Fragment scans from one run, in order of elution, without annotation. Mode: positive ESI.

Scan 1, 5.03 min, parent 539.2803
Mass: 121.1115 131.0876 137.0547 148.0065 148.9866 150.0931 162.0244 163.0636 226.1670 359.2351 377.2473 393.2469 395.2549 412.2444 413.2665 414.2661 484.2406 485.2533 502.2589 503.2629 504.2580 520.2670
INTENSITY: 67 59 63 1000 60 93 77 67 80 177 132 68 277 89 270 164 222 98 249 82 70 134

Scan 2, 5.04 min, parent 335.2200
Mass: 89.0428 93.0721 96.0526 117.0362 117.0752 118.0419 119.0903 126.0573 134.0347 135.0455 144.0800 145.0310 146.1206 148.1156 149.0620 168.8775 177.0563 197.1307 207.1145 241.1747 243.2074 263.1755
INTENSITY: 140 41 51 337 56 41 61 41 69 107 290 1000 44 66 250 45 499 41 46 50 51 51

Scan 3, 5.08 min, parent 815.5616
Mass: 129.1070 213.1654 245.1516 271.1705 317.2225 335.2350 336.2401 337.2501 343.2567 353.2454 354.2484 355.2605 356.2703 371.2566 372.2585 373.2729 374.2749 389.2679 390.2689 391.2787 407.2412 409.2538
INTENSITY: 44 39 95 152 39 246 64 47 54 1000 254 396 97 380 105 417 99 482 169 40 41 40

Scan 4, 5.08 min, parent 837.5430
Mass: 110.0745 136.0770 159.0940 177.0574 187.1167 330.1259 353.2452 354.2545 373.2732 374.2759 390.2622 429.2603 430.2637 431.1844 431.2783 432.2734 447.2174 447.2713 448.2773 449.2784 462.2620 835.5481
INTENSITY: 28 37 20 27 23 19 22 26 21 21 23 1000 294 19 138 31 24 317 110 26 24 44

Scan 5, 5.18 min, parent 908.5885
Mass: 120.0803 130.1048 160.0842 245.1250 257.1933 339.2632 358.1619 432.2777 462.2640 464.2806 465.2836 466.2804 467.2887 480.2817 482.2929 483.2928 484.3011 498.2893 499.2950 500.2992 501.2979 502.3123
INTENSITY: 37 25 20 35 28 22 22 23 51 1000 363 50 22 129 191 120 26 47 26 142 39 21

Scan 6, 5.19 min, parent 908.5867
Mass: 159.0928 215.1387 217.1353 226.1179 227.1781 245.1250 260.0985 327.2037 348.1849 431.2759 462.2650 463.2663 464.2812 465.2865 466.2787 480.2762 482.2915 483.2988 484.3181 498.2885 500.3029 501.3019
INTENSITY: 29 32 34 32 39 32 34 31 29 29 35 36 1000 207 35 51 107 107 34 36 193 64

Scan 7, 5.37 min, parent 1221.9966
Mass: 86.0983 136.0775 355.2621 356.2702 373.1876 373.2720 374.2726 391.2835 401.2299 403.1398 427.3187 431.2772 522.2807 781.5549 799.5749 800.5587 817.4456 817.5837 818.5849 991.8987 1194.5786 1222.0038
INTENSITY: 28 28 180 63 26 716 103 135 26 33 27 41 31 32 187 40 32 1000 309 28 26 32

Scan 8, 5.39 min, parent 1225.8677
Mass: 355.2603 356.2648 373.2709 374.2736 375.2773 391.2802 392.2845 781.5555 782.5635 799.5689 800.5748 801.5758 817.5794 818.5828 819.5856 820.5881
INTENSITY: 105 27 400 103 15 59 15 23 13 113 64 16 1000 521 137 23

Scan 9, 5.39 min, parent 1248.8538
Mass: 355.2607 373.2713 374.2729 426.3179 427.3213 428.3235 431.2752 432.2773 449.2881 817.5805 818.5837 819.5876 820.5900 821.5907 834.6069 835.6096 836.6144 837.6173 839.5613 840.5659 841.5695 842.5728
INTENSITY: 25 63 42 259 223 79 341 83 20 130 320 271 95 18 55 157 135 52 1000 598 175 37

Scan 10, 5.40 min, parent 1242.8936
Mass: 355.2619 356.2626 373.2718 374.2752 391.2824 426.3190 427.3218 428.3247 431.2746 799.5689 800.5718 817.5814 818.5856 819.5879 820.5923 834.6082 835.6103 836.6152 837.6178 839.5651
INTENSITY: 42 13 127 32 25 849 226 30 25 42 23 1000 508 140 20 462 242 63 10 83

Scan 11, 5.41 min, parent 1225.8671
Mass: 355.2609 356.2639 373.2713 374.2742 375.2789 391.2818 392.2884 781.5594 782.5626 799.5716 800.5709 801.5717 817.5798 818.5842 819.5850 820.5953
INTENSITY: 214 66 780 212 22 114 22 34 16 147 65 20 1000 497 138 22

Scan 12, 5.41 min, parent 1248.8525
Mass: 355.2570 373.2700 374.2717 426.3199 427.3226 428.3277 429.3333 431.2746 432.2787 449.2830 817.5808 818.5849 819.5851 820.5886 834.6044 835.6118 836.6140 837.6104 839.5633 840.5667 841.5739 842.5709
INTENSITY: 23 48 54 243 201 68 21 391 99 43 118 199 169 71 61 109 131 30 1000 526 141 35

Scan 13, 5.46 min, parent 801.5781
Mass: 83.0643 103.0586 120.0819 130.0630 136.0791 159.0914 201.1234 240.1337 245.1490 255.1959 337.2516 355.2605 356.2636 357.2672 373.2701 374.2784 391.2381 392.2571 395.1943 432.2793 464.2818 563.2725
INTENSITY: 81 76 103 80 179 92 94 73 71 57 89 1000 281 59 504 166 310 118 57 75 94 56

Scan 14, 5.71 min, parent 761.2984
Mass: 102.0923 120.0802 136.0813 155.0805 184.0730 188.0737 195.0734 199.1173 246.1252 288.1516 299.1365 300.1423 355.1068 356.2458 369.1513 409.2533 475.1094 475.1672 476.1636 544.2582 583.2360 593.2346
INTENSITY: 47 46 52 49 571 65 52 55 53 53 1000 227 49 49 47 78 51 236 84 59 59 53

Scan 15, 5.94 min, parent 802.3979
Mass: 86.1001 120.0843 129.1011 133.0877 136.0798 143.0247 152.0742 159.0904 170.0997 198.1633 220.0390 241.0809 250.0432 268.0577 286.0553 337.2714 338.2712 339.2772 415.1799 455.1079 556.3065 644.0147
INTENSITY: 76 96 61 46 61 40 75 42 43 43 473 41 70 73 56 1000 228 73 41 42 75 40

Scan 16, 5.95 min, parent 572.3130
Mass: 96.0895 106.0711 122.0623 124.0675 125.0009 134.0618 140.0721 152.0730 163.1592 165.0934 170.0807 188.0938 189.0932 206.1054 220.0374 228.1402 235.1252 250.0430 276.0583 488.2768 489.2776 500.2650
INTENSITY: 59 112 197 50 59 97 189 223 53 46 53 1000 89 53 399 50 47 76 210 337 129 70

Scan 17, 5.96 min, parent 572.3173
Mass: 91.0584 107.0731 110.0639 122.0628 124.0384 124.0778 134.0715 140.0687 145.0480 152.0722 170.0833 188.0927 189.0948 206.1055 220.0370 221.0430 232.0372 276.0644 277.0682 303.2376 311.2539 488.2788
INTENSITY: 78 75 78 372 45 64 67 73 62 288 143 1000 116 137 323 52 47 198 53 58 53 233

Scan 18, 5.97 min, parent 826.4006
Mass: 122.0618 132.9824 161.0639 175.1113 203.1780 220.0349 252.0620 268.0581 286.0675 287.2381 304.0782 361.2697 362.2724 390.1468 437.2023 439.2084 448.1246 456.2777 466.1213 488.1195 580.2984 688.4097
INTENSITY: 62 78 63 81 76 508 64 114 82 86 62 1000 381 62 62 67 77 83 69 123 153 75

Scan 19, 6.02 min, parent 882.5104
Mass: 104.1117 184.0746 437.1910 438.1928 450.3004 468.3068 469.3095 470.3137 490.2977 491.2939 569.2493
INTENSITY: 129 236 59 12 63 1000 248 66 24 13 13

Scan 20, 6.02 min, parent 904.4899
Mass: 104.1108 109.1066 111.0929 136.0803 159.0968 184.0710 229.1174 236.1457 272.0903 316.1321 402.2144 431.2118 432.2150 437.1912 468.3076 490.2896 491.2409 491.2935 492.2871 499.2861 574.3240 851.4648
INTENSITY: 173 14 15 31 13 14 23 17 13 19 14 151 83 102 18 1000 29 300 27 16 18 16

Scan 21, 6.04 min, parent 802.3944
Mass: 104.1057 122.0700 140.0678 152.0723 188.0906 220.0418 281.1498 337.2724 338.2745 350.1419 431.2160 437.1227 437.1931 438.1971 478.2985 490.2880 538.2971 556.3014 557.3083 586.3151 766.3495 784.3921
INTENSITY: 69 94 124 112 118 266 82 803 110 71 86 73 999 353 119 127 167 1000 299 166 78 83

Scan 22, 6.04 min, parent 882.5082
Mass: 84.0511 104.1115 120.0851 146.9848 184.0740 187.0562 191.1165 207.0887 225.1294 229.1314 366.2370 431.2412 437.1917 450.3085 451.3135 468.3090 469.3067 470.3129 490.2905 505.2135 564.3058 624.3185
INTENSITY: 155 134 73 62 168 68 68 64 65 63 73 106 149 60 94 1000 658 67 76 61 88 61

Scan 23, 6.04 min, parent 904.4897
Mass: 104.1104 129.1093 130.0513 157.0617 159.0883 193.0947 197.0891 201.1277 216.1345 242.1494 268.1664 300.1115 337.1889 398.2031 431.2085 437.1919 490.2885 491.2901 492.2560 506.2274 540.3190 610.3371
INTENSITY: 274 59 43 42 40 47 43 53 47 41 44 44 40 42 150 66 1000 178 48 51 40 44

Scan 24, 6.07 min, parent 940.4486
Mass: 104.1141 152.0732 220.0458 313.2750 437.1950 454.2993 455.2950 512.1953 514.2889 532.3018 533.2989 562.3132 563.3204 580.3195 581.3175 598.3380 616.3348 742.3890 778.4137 904.4271 922.4371 940.4509
INTENSITY: 74 132 97 479 101 136 103 74 77 1000 520 199 115 236 86 158 88 88 88 99 82 292

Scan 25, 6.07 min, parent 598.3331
Mass: 126.1014 135.1138 137.0599 155.0800 161.1352 162.0575 163.0597 189.0705 190.0523 208.0611 261.1911 261.2274 290.0747 327.1915 335.1968 335.2576 336.2654 338.2562 355.2666 356.2651 421.1839 437.1864
INTENSITY: 64 61 54 51 54 1000 64 52 386 440 60 68 48 49 49 55 48 89 200 206 53 130

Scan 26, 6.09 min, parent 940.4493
Mass: 120.0832 152.0728 184.0734 201.1106 206.1031 313.2734 457.2338 514.2831 516.3027 517.3146 518.3219 519.3275 532.3005 533.3049 540.3034 562.3099 580.3307 581.3353 598.3331 760.3740 922.4356 940.4352
INTENSITY: 101 103 235 59 58 87 92 100 810 260 1000 200 576 191 69 132 87 70 61 82 59 73

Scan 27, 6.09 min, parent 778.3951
Mass: 110.0743 146.0339 146.9823 150.0701 184.0737 220.0363 221.0269 237.1077 239.2362 268.0634 289.1761 303.2410 311.2520 313.2714 314.2755 367.2476 407.2356 415.2083 437.1913 466.1234 532.3068 534.3225
INTENSITY: 101 59 69 80 488 224 60 53 75 79 57 61 53 1000 258 153 70 71 316 59 54 64

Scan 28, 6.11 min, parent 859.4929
Mass: 119.0902 136.0759 201.0831 205.1044 311.2563 369.2793 370.2941 387.2839 388.2765 405.2961 410.2624 417.2484 434.2659 436.1747 437.1911 438.1975 439.1942 441.3369 452.2739 454.3298 455.3466 476.3022
INTENSITY: 29 25 18 17 32 112 17 96 19 57 20 19 19 25 1000 214 22 20 22 62 18 34

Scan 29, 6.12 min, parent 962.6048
Mass: 86.1026 104.1107 120.0808 184.0740 213.0864 248.1513 340.2965 410.2611 476.3026 477.2844 481.2170 482.2305 483.2387 496.2249 506.3232 540.1966 540.3036 541.3045 542.3246 543.3239 544.3214 564.2996
INTENSITY: 53 134 44 81 49 59 44 91 135 54 119 52 64 50 53 62 1000 390 393 89 57 86

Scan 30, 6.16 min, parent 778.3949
Mass: 104.1084 134.0621 140.0716 152.0719 184.0782 188.0920 220.0321 250.0466 313.2724 314.2753 350.1429 514.2852 516.3029 532.2999 533.3170 544.3194 562.3129 580.3301 581.3228 598.3348 724.3531 742.3687
INTENSITY: 80 76 115 423 186 195 166 80 1000 282 91 165 76 981 223 70 107 171 113 106 72 158

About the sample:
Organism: Mus musculus
Acquired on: maXis 4G
Material: stomach
Treatment: taurocholic acid gavage
Extract: methanol-water (7:3)
Project: Bile acids gavage experiment
MassIVE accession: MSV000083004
